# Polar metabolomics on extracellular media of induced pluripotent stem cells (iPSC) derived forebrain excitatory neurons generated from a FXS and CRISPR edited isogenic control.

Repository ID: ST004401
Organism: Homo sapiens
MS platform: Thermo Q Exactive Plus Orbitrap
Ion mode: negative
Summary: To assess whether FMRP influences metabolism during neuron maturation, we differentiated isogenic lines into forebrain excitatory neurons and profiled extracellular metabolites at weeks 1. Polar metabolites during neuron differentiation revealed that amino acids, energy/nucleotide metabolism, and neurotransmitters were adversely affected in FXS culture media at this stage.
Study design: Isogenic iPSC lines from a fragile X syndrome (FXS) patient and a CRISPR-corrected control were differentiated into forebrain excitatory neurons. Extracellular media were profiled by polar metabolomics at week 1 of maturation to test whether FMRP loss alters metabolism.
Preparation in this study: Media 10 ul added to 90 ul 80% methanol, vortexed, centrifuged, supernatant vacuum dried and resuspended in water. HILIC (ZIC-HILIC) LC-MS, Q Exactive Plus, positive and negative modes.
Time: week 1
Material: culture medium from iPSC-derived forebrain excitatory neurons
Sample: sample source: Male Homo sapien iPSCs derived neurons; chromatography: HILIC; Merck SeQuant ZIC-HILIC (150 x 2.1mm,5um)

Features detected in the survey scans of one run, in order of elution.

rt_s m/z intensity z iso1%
571 239.016 2.7e5 1 6
571 297.009 1.9e5 - -
572 193.042 1.3e5 - -
572 374.987 8.5e4 - -
572 94.037 4.1e4 - -
573 193.043 2.2e5 - -
575 193.013 4.5e4 - -
575 268.985 3.2e4 - -
576 87.007 1.6e5 - -
576 193.022 1.4e5 - -
576 192.948 1.1e5 - -
576 219.031 3.2e4 - -
576 136.039 3.1e4 - -
578 73.028 2.0e5 - -
578 836.096 3.7e4 - -
578 167.057 3.2e4 - -
579 114.027 2.5e5 1 12
579 307.151 1.2e5 - -
579 193.019 8.5e4 - -
579 83.012 6.6e4 - -
579 117.055 3.2e4 - -
581 292.961 1.2e5 - -
581 192.949 1.1e5 - -
581 193.009 1.1e5 - -
581 425.035 5.9e4 - -
581 140.011 4.6e4 - -
581 413.075 3.9e4 - -
581 102.026 3.8e4 - -
581 94.971 3.3e4 - -
582 118.050 2.0e5 - -
582 605.090 1.1e5 1 24
582 450.994 7.9e4 1 16
582 819.117 7.0e4 - -
582 638.039 4.4e4 - -
582 619.068 2.3e5 - -
583 95.013 2.1e5 - -
583 429.034 1.9e5 1 18
583 99.007 1.4e5 - -
583 404.123 5.5e4 - -
583 119.034 4.9e4 - -
583 153.030 4.7e4 - -
583 211.046 4.2e4 - -
583 141.030 3.2e4 - -
583 151.075 3.1e4 - -
585 604.093 2.0e5 - -
585 129.018 1.5e5 - -
585 411.065 1.2e5 - -
585 215.017 8.6e4 - -
585 411.024 8.1e4 - -
585 103.039 6.0e4 - -
585 620.072 5.0e4 - -
585 330.095 4.8e4 - -
585 104.006 4.7e4 - -
585 139.006 4.7e4 - -
586 115.002 2.1e5 - -
586 841.111 1.5e5 1 30
586 835.094 1.1e5 - -
586 182.996 1.1e5 - -
586 103.998 7.8e4 - -
586 194.034 4.9e4 - -
586 637.041 4.8e4 - -
586 411.036 4.5e4 - -
586 265.148 3.7e4 1 9
586 514.958 3.1e4 - -
588 228.089 1.0e5 - -
588 111.008 6.1e4 - -
588 212.949 6.1e4 - -
588 191.019 6.0e4 - -
588 267.100 5.4e4 - -
588 223.073 5.3e4 - -
588 251.105 5.0e4 - -
588 230.068 3.8e4 - -
588 227.068 3.7e4 - -
588 79.029 3.3e4 - -
588 140.034 3.1e4 - -
589 296.013 4.8e4 - -
589 130.929 4.7e4 - -
589 115.029 4.0e4 - -
591 193.007 5.6e4 - -
591 197.082 4.0e4 - -
591 391.050 4.0e4 - -
591 163.039 3.9e4 - -
591 269.116 3.4e4 - -
591 280.068 1.9e5 1 10
592 154.983 4.8e4 - -
592 125.023 3.1e4 - -
592 136.039 3.1e4 - -
592 381.085 4.7e4 1 15
594 408.970 3.0e4 - -
596 115.014 6.1e4 - -
596 168.975 4.3e4 - -
596 349.039 3.7e4 1 14
596 115.050 3.6e4 - -
596 151.075 3.5e4 - -
596 135.038 3.1e4 - -
596 406.903 3.0e4 1 15
598 278.013 1.3e5 1 4
598 370.087 6.0e4 1 12
598 312.995 3.6e4 - -
599 95.024 2.9e5 - -
